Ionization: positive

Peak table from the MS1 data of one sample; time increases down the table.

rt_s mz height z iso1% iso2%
708 507.281 1.0e1 - - -
708 100.010 8.1e0 - - -
708 274.862 4.1e0 - - -
709 112.518 1.7e1 - - -
709 284.913 6.1e0 - - -
709 114.020 5.1e0 - - -
709 124.966 7.1e0 - - -
709 109.023 4.1e0 - - -
709 265.877 3.0e0 - - -
710 597.318 1.0e1 - - -
710 141.960 3.6e1 - - -
710 184.989 3.4e1 - - -
710 165.987 1.4e1 - - -
710 112.957 9.1e0 - - -
711 243.890 1.4e1 - - -
711 101.510 9.1e0 - - -
711 154.989 1.5e1 - - -
711 108.025 3.0e0 - - -
712 115.971 2.2e1 - - -
712 528.407 2.0e1 - - -
712 111.984 1.6e1 - - -
712 224.995 4.1e0 - - -
712 113.521 3.0e0 - - -
713 468.374 1.0e1 - - -
713 114.965 8.0e0 - - -
713 185.993 4.1e0 - - -
713 169.976 8.2e0 - - -
713 100.010 8.1e0 - - -
714 184.986 3.4e1 - - -
714 102.131 5.6e0 - - -
714 111.805 4.1e0 - - -
714 469.127 2.0e0 - - -
714 140.997 1.8e1 - - -
714 147.966 5.1e0 - - -
714 111.565 2.0e0 - - -
715 410.352 2.4e1 - - -
715 165.992 1.2e1 - - -
715 100.957 4.1e0 - - -
715 101.507 9.1e0 - - -
715 112.965 8.6e0 - - -
715 179.007 5.1e0 - - -
716 153.980 1.3e1 - - -
716 367.340 9.1e0 - - -
716 446.321 7.1e0 - - -
716 155.987 3.0e0 - - -
716 454.378 2.4e1 - - -
717 184.991 3.0e1 - - -
717 128.955 2.7e1 - - -
717 424.369 2.4e1 - - -
717 113.020 2.3e1 - - -
717 158.000 8.5e0 - - -
717 104.511 3.0e0 - - -
717 445.324 3.3e1 - - -
717 111.983 1.4e1 - - -
717 358.275 9.1e0 - - -
718 579.302 1.6e1 - - -
718 441.373 1.3e1 - - -
718 102.028 4.1e0 - - -
718 143.964 2.7e1 - - -
718 313.238 1.2e1 - - -
718 142.989 8.1e0 - - -
718 103.963 4.1e0 - - -
719 366.332 3.2e1 - - -
719 102.095 6.1e0 - - -
719 284.928 6.1e0 - - -
719 108.971 5.1e0 - - -
719 487.145 3.0e0 - - -
719 323.308 3.0e0 - - -
719 161.981 3.0e0 - - -
720 380.342 3.2e1 - - -
720 440.372 2.8e1 - - -
720 130.970 1.6e1 - - -
720 433.246 1.4e1 - - -
720 126.968 6.1e0 - - -
720 597.322 8.0e0 - - -
720 110.524 5.1e0 - - -
721 423.337 1.6e1 - - -
721 101.072 1.0e1 - - -
721 178.992 7.1e0 - - -
721 337.331 5.1e0 - - -
721 410.357 2.2e1 - - -
721 322.302 1.2e1 - - -
721 112.957 7.1e0 - - -
721 110.517 5.1e0 - - -
721 109.026 4.1e0 - - -
721 499.400 4.1e0 - - -
721 169.007 2.0e0 - - -
722 113.016 1.5e1 - - -
722 580.309 1.0e1 - - -
722 245.884 4.1e0 - - -
722 111.467 2.0e0 - - -
723 184.986 3.0e1 - - -
723 138.984 1.4e1 - - -
723 243.892 1.4e1 - - -
723 125.971 6.1e0 - - -
723 188.980 2.0e0 - - -
723 163.990 9.1e0 - - -
723 102.130 6.1e0 - - -
724 357.271 3.4e1 - - -
724 102.036 6.1e0 - - -
724 114.016 5.1e0 - - -
724 149.029 4.1e0 - - -
724 119.954 3.0e0 - - -
724 195.998 5.7e0 - - -
725 100.014 1.3e1 - - -
725 314.922 3.0e0 - - -
725 109.528 3.0e0 - - -
725 355.289 2.0e0 - - -
725 115.966 2.8e1 - - -
725 313.239 1.7e1 - - -
725 528.410 9.9e0 - - -
725 393.332 8.1e0 - - -
725 258.925 5.5e0 - - -
726 401.297 3.6e1 - - -
726 484.394 2.3e1 - - -
726 117.963 1.3e1 - - -
726 165.992 1.3e1 - - -
726 444.860 3.0e0 - - -
726 349.305 1.4e1 - - -
726 223.997 1.4e1 - - -
726 167.988 3.0e0 - - -
727 497.353 3.7e1 - - -
727 141.000 2.5e1 - - -
727 424.369 1.8e1 - - -
727 117.965 9.1e0 - - -
727 396.352 2.0e1 - - -
727 533.384 9.1e0 - - -
727 130.016 5.1e0 - - -
727 113.518 3.0e0 - - -
728 169.981 7.1e0 - - -
728 137.969 6.1e0 - - -
728 112.521 2.0e1 - - -
728 125.977 1.1e1 - - -
728 542.436 4.1e0 - - -
729 423.344 1.3e1 - - -
729 179.986 3.0e0 - - -
729 354.930 3.0e0 - - -
730 184.989 3.6e1 - - -
730 128.957 2.3e1 - - -
730 178.988 5.1e0 - - -
730 100.956 4.4e0 - - -
730 124.960 4.1e0 - - -
730 101.510 7.1e0 - - -
731 130.967 1.6e1 - - -
731 157.079 2.0e0 - - -
731 223.994 2.1e1 - - -
731 379.323 2.0e1 - - -
731 165.988 1.7e1 - - -
732 410.351 1.8e1 - - -
732 112.961 8.1e0 - - -
732 286.908 8.1e0 - - -
732 163.990 7.1e0 - - -
733 241.888 1.9e1 - - -
733 455.377 1.1e1 - - -
733 142.994 1.1e1 - - -
733 110.524 9.1e0 - - -
733 149.032 5.1e0 - - -
733 425.377 3.0e0 - - -
733 314.245 2.0e0 - - -
733 381.357 5.1e0 - - -
733 151.952 5.1e0 - - -
734 112.517 2.3e1 - - -
734 115.965 2.1e1 - - -
734 113.018 2.0e1 - - -
734 158.002 6.1e0 - - -
734 193.009 3.0e0 - - -
734 393.321 1.0e1 - - -
734 145.935 6.5e0 - - -
734 109.967 4.1e0 - - -
734 306.890 4.1e0 - - -
735 497.356 3.3e1 - - -
735 128.954 1.9e1 - - -
736 579.300 1.2e1 - - -
737 114.018 7.1e0 - - -
737 126.973 6.1e0 - - -
737 146.996 4.1e0 - - -
737 415.309 1.1e1 - - -
738 101.074 1.1e1 - - -
738 244.892 4.1e0 - - -
738 389.831 3.0e0 - - -
738 112.638 2.0e0 - - -
739 186.962 2.7e1 - - -
739 117.963 8.1e0 - - -
739 101.508 8.1e0 - - -
739 178.997 7.1e0 - - -
739 169.972 6.1e0 - - -
739 108.024 5.1e0 - - -
739 158.002 1.1e1 - - -
740 125.973 8.1e0 - - -
740 101.969 4.1e0 - - -
741 128.959 2.2e1 - - -
741 100.012 1.3e1 - - -
741 100.958 6.1e0 - - -
741 102.126 4.1e0 - - -
741 110.931 2.0e0 - - -
742 261.242 2.2e0 - - -
742 137.973 1.1e1 - - -
742 195.999 5.1e0 - - -
742 110.520 5.1e0 - - -
743 182.972 2.7e1 - - -
743 113.521 4.1e0 - - -
743 183.994 4.1e0 - - -
743 113.965 3.0e1 - - -
743 284.924 6.1e0 - - -
743 454.377 3.0e0 - - -
744 288.920 3.0e0 - - -
745 495.413 3.0e0 - - -
746 124.960 5.1e0 - - -
746 306.909 3.0e0 - - -
746 169.981 1.4e1 - - -
746 429.328 5.2e0 - - -
746 111.933 3.0e0 - - -
747 137.966 1.2e1 - - -
747 205.090 5.1e0 - - -
747 205.194 3.0e0 - - -
748 112.520 2.8e1 - - -
748 101.006 6.1e0 - - -
748 114.971 6.1e0 - - -
748 130.971 1.5e1 - - -
748 433.240 6.4e0 - - -
748 102.090 6.2e0 - - -
749 100.960 6.1e0 - - -
749 102.512 5.1e0 - - -
749 147.941 3.0e0 - - -
749 115.968 2.4e1 - - -
749 141.001 2.2e1 - - -
749 159.975 1.1e1 - - -
749 335.261 7.1e0 - - -
750 125.973 1.1e1 - - -
750 114.019 6.1e0 - - -
751 263.905 3.0e0 - - -
751 145.932 7.1e0 - - -
751 113.520 3.0e0 - - -
752 141.004 2.3e1 - - -
752 223.991 2.2e1 - - -
752 291.901 5.1e0 - - -
753 241.891 2.2e1 - - -
753 145.962 1.8e1 - - -
753 165.989 1.5e1 - - -
753 205.095 6.5e0 - - -
754 154.965 1.4e1 - - -
754 131.532 3.0e0 - - -
754 101.509 1.1e1 - - -
754 112.971 7.1e0 - - -
754 102.127 6.1e0 - - -
755 182.965 2.3e1 - - -
755 163.996 5.1e0 - - -
755 112.520 2.2e1 - - -
755 158.005 7.1e0 - - -
756 389.829 3.1e0 - - -
756 166.992 5.1e0 - - -
756 121.965 3.0e0 - - -
757 245.884 1.2e1 - - -
758 179.003 7.1e0 - - -
758 114.983 3.0e0 - - -
758 149.027 2.0e1 - - -
759 102.130 8.4e0 - - -
759 153.957 8.3e0 - - -
759 429.330 1.5e1 - - -
759 146.982 6.1e0 - - -
759 290.900 3.0e0 - - -
760 142.992 1.1e1 - - -
760 113.969 3.2e1 - - -
760 115.967 2.8e1 - - -
760 100.015 1.1e1 - - -
760 113.519 5.1e0 - - -
761 337.279 3.1e1 - - -
761 241.896 1.7e1 - - -
761 138.971 8.1e0 - - -
761 149.025 2.7e1 - - -
761 110.525 6.1e0 - - -
761 100.962 4.1e0 - - -
761 524.313 2.1e0 - - -
762 451.367 1.1e1 - - -
762 430.332 5.1e0 - - -
763 468.393 9.1e0 - - -
763 141.469 2.0e0 - - -
764 186.002 3.0e0 - - -
764 109.032 3.0e0 - - -
764 170.097 2.0e0 - - -
764 101.075 1.5e1 - - -
764 101.968 6.1e0 - - -
764 300.982 3.0e0 - - -
765 159.973 7.1e0 - - -
765 137.969 1.1e1 - - -
765 125.967 7.7e0 - - -
766 407.335 1.1e1 - - -
766 101.012 9.1e0 - - -
766 141.962 3.2e1 - - -
766 241.892 2.3e1 - - -
767 183.972 9.1e0 - - -
767 243.889 2.0e1 - - -
768 100.012 1.4e1 - - -
768 101.511 1.2e1 - - -
768 147.961 4.7e0 - - -
768 142.991 1.2e1 - - -
768 284.921 1.0e1 - - -
769 100.016 1.2e1 - - -
769 114.016 9.1e0 - - -
769 471.273 3.0e0 - - -
769 338.293 1.2e1 - - -
770 119.962 4.1e0 - - -
770 102.017 4.1e0 - - -
770 100.965 4.1e0 - - -
771 115.968 2.8e1 - - -
771 110.521 5.1e0 - - -
771 452.762 2.0e0 - - -
771 149.948 8.1e0 - - -
771 109.523 4.1e0 - - -
772 241.898 2.6e1 - - -
772 112.178 3.0e0 - - -
772 141.963 3.8e1 - - -
773 144.985 1.2e1 - - -
773 259.902 5.1e0 - - -
773 158.966 3.7e1 - - -
773 408.375 7.1e0 - - -
773 360.826 2.0e0 - - -
774 363.318 1.2e1 - - -
774 101.010 8.1e0 - - -
774 166.992 6.1e0 - - -
774 125.970 1.3e1 - - -
774 140.958 1.2e1 - - -
775 228.234 6.1e0 - - -
775 265.181 3.0e0 - - -
776 128.951 1.1e1 - - -
776 178.992 8.1e0 - - -
776 127.981 4.1e0 - - -
776 223.994 1.8e1 - - -
776 154.968 1.6e1 - - -
777 101.074 1.6e1 - - -
777 101.514 7.9e0 - - -
777 111.828 3.0e0 - - -
777 111.882 3.0e0 - - -
778 313.915 1.0e1 - - -
778 386.296 4.1e0 - - -
778 142.991 1.5e1 - - -
778 149.029 7.1e0 - - -
779 117.965 1.2e1 - - -
779 152.982 3.0e0 - - -
780 125.969 1.1e1 - - -
780 275.875 2.0e0 - - -
780 529.795 2.0e0 - - -
780 256.925 1.1e1 - - -
780 111.983 1.0e1 - - -
780 102.132 7.1e0 - - -
780 111.126 3.0e0 - - -
781 178.996 1.3e1 - - -
781 130.966 9.1e0 - - -
781 246.884 5.1e0 - - -
781 105.968 2.0e0 - - -
782 165.996 1.6e1 - - -
782 114.016 8.8e0 - - -
782 110.524 7.1e0 - - -
782 115.967 3.4e1 - - -
782 241.890 2.5e1 - - -
782 482.397 3.0e0 - - -
782 571.476 3.0e0 - - -
782 201.027 2.0e0 - - -
783 111.757 3.0e0 - - -
783 103.957 4.1e0 - - -
784 140.956 1.0e1 - - -
784 146.988 6.1e0 - - -
784 531.372 5.1e0 - - -
784 111.939 3.0e0 - - -
784 117.968 1.4e1 - - -
784 125.965 7.6e0 - - -
784 340.365 5.1e0 - - -
785 182.194 5.1e0 - - -
785 195.995 5.1e0 - - -
785 102.010 4.1e0 - - -
785 239.882 3.0e0 - - -
785 403.834 3.0e0 - - -
786 267.893 5.1e0 - - -
786 114.069 3.0e0 - - -
786 165.989 1.7e1 - - -
786 153.986 5.1e0 - - -
786 108.975 3.0e0 - - -
788 100.963 7.9e0 - - -
788 583.551 2.0e0 - - -
788 114.020 7.1e0 - - -
789 591.099 5.1e0 - - -
789 435.262 8.1e0 - - -
789 492.208 2.0e0 - - -
790 100.015 1.5e1 - - -
790 113.521 6.1e0 - - -
790 110.523 5.4e0 - - -
790 143.962 3.5e1 - - -
790 178.994 1.1e1 - - -
790 156.991 9.2e0 - - -
792 101.510 1.1e1 - - -
792 114.017 8.5e0 - - -
792 113.966 2.6e1 - - -
792 101.069 1.2e1 - - -
793 128.956 1.3e1 - - -
793 101.075 1.4e1 - - -
794 140.999 3.2e1 - - -
794 337.283 2.6e1 - - -
794 146.982 4.1e0 - - -
794 188.978 3.0e0 - - -
795 241.887 2.0e1 - - -
